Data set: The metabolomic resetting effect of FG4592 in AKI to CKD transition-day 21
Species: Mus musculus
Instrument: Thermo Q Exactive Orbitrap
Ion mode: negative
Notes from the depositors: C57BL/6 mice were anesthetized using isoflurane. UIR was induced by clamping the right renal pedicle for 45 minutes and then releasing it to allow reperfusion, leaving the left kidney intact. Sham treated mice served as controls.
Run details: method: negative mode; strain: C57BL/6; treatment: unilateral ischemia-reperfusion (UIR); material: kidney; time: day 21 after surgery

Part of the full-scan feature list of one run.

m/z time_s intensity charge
131.034 208 1.9e5 -
227.067 208 1.8e5 1
176.038 208 1.4e5 -
126.030 208 1.1e5 -
196.910 208 5.4e4 -
167.045 208 3.2e4 -
311.029 208 4.1e4 -
87.007 209 3.8e5 -
134.046 209 3.5e5 -
118.050 210 2.4e5 -
129.018 210 1.6e5 -
168.066 210 3.4e4 -
124.039 211 2.7e5 -
116.034 212 2.1e5 -
131.034 212 1.8e5 -
303.051 212 3.7e4 -
330.070 212 2.9e4 -
130.982 212 2.1e5 -
144.065 212 1.7e5 -
268.077 212 1.2e5 -
203.997 213 8.4e4 -
137.023 213 2.3e5 -
129.018 213 1.7e5 -
335.061 213 3.1e4 -
117.018 214 2.4e5 1
118.050 215 2.3e5 -
131.034 215 1.8e5 -
147.029 215 1.3e5 -
144.065 215 1.8e5 -
129.018 215 1.5e5 -
136.890 215 2.4e5 -
325.985 215 3.8e4 -
116.070 216 4.7e5 -
142.050 216 2.8e5 -
131.034 216 1.8e5 -
180.015 216 2.9e4 -
327.024 216 5.0e5 1
87.007 216 4.3e5 -
360.999 216 2.1e5 1
342.988 216 1.8e5 1
200.056 216 5.9e4 -
117.927 217 1.5e5 -
151.025 217 3.3e5 -
124.039 217 2.9e5 -
137.023 217 2.4e5 -
130.050 217 2.3e5 -
116.034 217 2.0e5 -
409.111 217 3.9e4 -
311.050 218 3.1e4 -
131.034 219 1.8e5 -
104.034 219 2.0e5 -
279.996 219 3.7e4 -
87.007 219 4.2e5 -
129.037 219 1.3e5 -
126.030 219 1.1e5 -
173.986 219 4.2e4 -
190.054 221 4.2e4 -
87.007 221 3.8e5 -
134.046 221 3.5e5 -
137.023 221 2.3e5 -
145.049 221 2.3e5 -
259.130 222 6.3e4 -
87.007 222 3.9e5 -
116.034 222 2.0e5 -
143.914 222 1.5e5 -
117.927 222 1.4e5 -
119.035 222 3.7e4 -
116.070 223 4.3e5 -
204.981 223 3.3e4 -
194.045 225 7.2e4 -
151.025 226 3.2e5 -
104.034 226 1.9e5 -
131.034 226 1.8e5 -
129.018 226 1.5e5 -
273.884 226 1.2e5 -
270.889 226 3.4e4 -
118.050 227 2.3e5 -
159.978 228 1.2e5 -
137.023 229 2.2e5 -
272.884 230 5.9e5 -
87.007 230 3.8e5 -
235.953 230 6.3e4 -
334.897 230 3.3e4 -
137.023 230 2.3e5 -
131.034 230 1.8e5 -
340.104 230 4.3e4 -
130.050 231 2.1e5 -
116.034 231 2.0e5 -
188.092 231 2.7e4 -
126.030 232 1.0e5 -
225.017 232 3.9e4 -
150.041 232 3.0e4 -
151.025 232 3.2e5 -
140.985 232 1.1e5 -
350.861 232 7.1e4 -
274.881 232 5.3e4 -
194.896 232 2.7e4 -
293.067 233 4.2e4 -
257.089 233 3.7e4 -
124.039 233 2.8e5 -
292.141 233 2.1e5 1
104.034 233 2.1e5 -
118.050 234 2.2e5 -
313.932 234 3.0e4 -
87.007 234 4.0e5 -
116.034 234 2.1e5 -
104.042 234 9.0e4 -
202.108 234 6.9e4 -
256.920 234 5.9e4 -
131.034 235 1.7e5 -
226.966 235 3.7e4 -
143.914 236 1.5e5 -
126.030 236 1.1e5 -
151.025 236 3.0e5 -
137.023 236 2.5e5 -
130.982 236 1.9e5 -
87.007 236 4.2e5 -
121.028 236 2.7e5 -
129.018 236 1.6e5 -
129.054 237 2.1e5 -
282.085 237 1.5e5 -
104.042 237 8.6e4 -
159.981 237 2.9e4 -
124.039 239 2.8e5 -
136.890 239 1.8e5 -
131.034 239 1.8e5 -
216.853 239 3.2e4 -
116.034 240 1.8e5 -
145.050 240 2.1e5 -
136.890 240 1.8e5 -
187.108 240 2.9e4 -
142.050 241 2.6e5 -
116.034 241 1.9e5 1
131.034 243 1.8e5 -
129.018 243 1.5e5 -
118.050 243 2.2e5 -
143.914 244 1.4e5 -
87.007 244 4.2e5 -
151.025 244 3.1e5 -
121.028 245 2.8e5 -
116.034 246 1.9e5 -
87.007 248 3.9e5 -
219.077 248 2.7e4 -
137.023 248 2.3e5 -
136.890 248 1.9e5 -
131.034 248 1.8e5 -
129.018 248 1.5e5 -
146.960 248 9.6e4 -
134.046 249 4.5e5 -
124.039 249 2.6e5 -
116.034 249 1.9e5 -
90.026 249 1.1e5 -
131.070 249 9.1e4 -
87.007 250 3.8e5 -
126.030 250 1.1e5 -
292.141 250 3.7e5 1
202.108 250 1.1e5 1
104.034 251 2.0e5 -
124.039 252 2.7e5 -
118.050 252 2.3e5 -
136.890 252 2.0e5 -
126.030 252 1.1e5 -
129.018 253 1.4e5 -
116.034 253 1.9e5 -
129.037 254 1.2e5 -
326.111 254 2.7e4 -
131.034 255 1.7e5 -
122.023 255 4.5e5 -
87.007 255 3.9e5 -
118.050 255 2.1e5 -
137.023 256 2.2e5 -
147.029 256 1.2e5 -
129.018 257 1.5e5 -
272.960 258 3.4e4 -
116.034 259 1.9e5 -
131.034 259 1.8e5 -
87.007 259 3.9e5 -
122.023 260 4.6e5 -
147.029 260 1.1e5 -
129.018 261 1.5e5 -
173.986 261 6.0e4 -
137.023 263 2.3e5 -
262.130 263 4.2e4 -
138.055 264 1.0e5 -
360.072 264 3.7e4 -
182.045 264 3.6e4 -
104.034 264 1.8e5 -
87.007 265 4.5e5 -
161.045 265 4.0e5 -
117.018 265 2.5e5 -
116.034 265 2.2e5 -
118.050 265 2.1e5 -
131.034 265 2.0e5 -
129.018 265 1.5e5 1
147.029 265 1.2e5 -
112.984 266 4.4e5 -
166.017 266 2.9e4 -
144.065 267 1.8e5 -
279.996 267 4.4e4 -
118.050 267 2.3e5 1
158.081 269 3.4e5 -
137.023 270 2.2e5 -
104.034 270 1.7e5 -
117.018 271 2.1e5 -
130.050 271 2.0e5 -
137.023 271 2.2e5 -
136.890 272 1.8e5 -
118.050 272 2.1e5 -
144.065 272 1.6e5 -
137.023 273 2.2e5 -
237.092 273 4.7e4 -
158.081 273 3.4e5 -
116.034 273 2.0e5 -
129.018 274 1.4e5 -
104.034 277 1.8e5 -
137.023 278 2.4e5 -
87.007 281 3.9e5 -
288.937 281 4.9e4 -
130.050 282 2.0e5 -
147.029 282 1.1e5 -
118.050 282 2.1e5 -
104.034 282 1.8e5 -
125.034 283 2.1e5 -
118.050 284 2.0e5 -
119.035 284 4.4e4 -
218.996 284 3.8e4 -
143.914 284 1.9e5 -
104.034 285 1.7e5 -
117.927 285 9.4e4 -
87.007 285 4.2e5 -
137.023 285 2.3e5 -
131.034 285 1.8e5 -
134.894 285 5.1e5 -
158.081 285 3.7e5 -
117.018 287 2.1e5 -
87.007 287 3.7e5 -
116.034 287 2.0e5 -
104.042 287 1.0e5 -
134.893 288 5.0e5 -
118.050 289 2.3e5 1
158.977 289 6.6e5 -
263.044 290 3.6e5 1
137.023 290 2.4e5 -
273.073 290 2.1e5 1
131.034 290 1.8e5 -
290.064 290 8.8e4 1
311.029 290 4.6e4 -
117.018 290 2.2e5 -
227.067 290 2.3e5 1
369.099 291 2.1e5 1
137.023 292 2.2e5 -
126.030 292 1.0e5 -
87.007 293 4.1e5 -
121.028 293 3.0e5 -
117.018 293 2.3e5 -
130.050 293 2.0e5 -
131.034 293 1.9e5 -
129.018 293 1.5e5 -
99.924 293 2.9e4 -
151.025 294 2.9e5 -
124.039 294 3.0e5 -
137.023 294 2.3e5 -
104.034 294 1.8e5 -
144.065 295 1.8e5 -
147.029 295 1.2e5 -
732.290 296 4.0e4 1
151.025 297 2.9e5 -
126.030 297 1.0e5 -
248.973 297 2.8e4 -
118.050 298 2.1e5 -
251.079 298 5.5e4 -
170.832 298 3.1e4 -
151.025 299 3.1e5 -
137.023 299 2.3e5 -
218.103 299 1.2e5 -
213.879 299 4.8e4 -
116.927 299 6.9e5 -
134.046 299 3.7e5 -
325.108 299 3.9e4 -
190.054 300 8.1e4 -
179.034 300 3.1e4 -
158.977 301 6.1e5 -
269.067 301 1.2e5 1
255.881 301 3.9e4 -
206.045 301 7.4e4 -
237.092 301 5.9e4 -
177.902 301 5.1e4 -
117.018 302 2.3e5 -
131.034 302 1.8e5 1
188.092 302 1.2e5 -
188.986 302 3.4e4 -
144.915 302 3.2e4 -
134.046 303 5.3e5 -
87.007 303 4.0e5 -
116.906 303 1.3e5 -
273.892 303 1.2e5 -
90.026 303 9.7e4 -
143.914 304 2.5e5 -
118.050 304 2.3e5 -
175.959 304 3.5e4 -
116.927 304 5.6e5 -
118.903 305 4.2e5 -
131.034 305 2.0e5 -
188.002 305 1.3e5 -
104.034 306 1.6e5 -
351.035 306 2.8e4 -
220.918 306 4.5e5 1
116.034 306 2.0e5 1
224.912 306 1.4e5 -
136.033 306 1.0e5 -
303.051 306 9.1e4 -
330.070 306 8.3e4 -
268.071 306 3.0e4 -
150.041 306 2.8e4 -
397.032 306 2.8e4 -
151.025 307 3.1e5 -
137.023 307 2.4e5 -
297.120 307 8.3e4 -
335.061 307 5.7e4 -
430.976 307 3.8e4 -
428.978 307 3.2e4 -
381.054 307 2.7e4 -
119.033 308 9.0e4 -
117.018 308 2.2e5 -
293.115 309 7.5e4 1
158.977 309 5.8e5 -
156.065 309 3.7e5 1
142.050 309 2.5e5 -
137.023 309 2.4e5 -
118.050 309 1.9e5 -
104.034 309 1.7e5 -
126.030 309 1.1e5 -
138.018 309 9.0e4 -
266.090 309 4.9e4 -
634.072 309 3.2e4 -
316.532 309 3.2e4 -
172.957 310 5.5e5 -
134.046 310 4.8e5 -
252.088 310 5.9e4 -
218.963 310 3.2e4 -
154.946 310 1.1e5 -
237.091 310 1.4e5 -
130.982 310 1.3e5 -
383.115 311 1.4e5 1
145.049 311 1.9e5 -
173.957 311 6.0e4 -
164.890 312 6.2e5 -
137.023 312 2.2e5 -
338.856 312 4.2e4 -
418.983 312 2.9e4 -
481.058 312 2.7e4 -
150.041 312 3.4e4 -
124.039 313 2.8e5 -
117.018 313 2.2e5 -
116.034 313 2.0e5 -
118.050 313 2.1e5 -
257.078 313 1.2e5 1
146.960 313 1.1e5 -
336.860 313 1.0e5 -
119.034 313 8.5e4 -
365.136 314 3.4e5 1
334.863 314 9.6e4 -
125.023 315 7.1e4 -
124.039 315 3.1e5 -
163.896 315 6.4e4 -
116.034 316 1.9e5 -
164.057 316 1.2e5 -
130.982 316 1.2e5 -
153.041 316 3.0e4 -
222.897 317 4.7e5 -
137.023 317 2.4e5 -
145.049 317 1.9e5 -
224.894 317 5.0e5 -
226.891 317 1.5e5 -
122.897 317 1.3e5 -
224.056 317 6.6e4 -
161.899 317 6.5e4 -
328.793 317 5.7e4 -
117.909 317 4.2e4 -
92.926 317 3.6e4 -
125.046 317 3.5e4 -
87.007 318 4.5e5 -
324.799 318 1.6e5 -
260.822 318 1.3e5 1
326.796 318 1.2e5 -
322.802 318 7.8e4 -
220.852 318 3.3e4 -
94.924 318 3.0e4 -
360.072 318 2.1e5 1
118.050 318 2.0e5 -
237.092 318 6.1e4 -
170.081 318 4.4e4 -
166.887 319 9.8e4 -
119.906 319 4.6e4 -
264.817 319 4.2e4 -
444.974 320 2.4e5 1
251.079 320 1.4e5 -
448.967 320 8.4e4 -
130.982 321 1.2e5 -
335.065 321 3.4e4 -
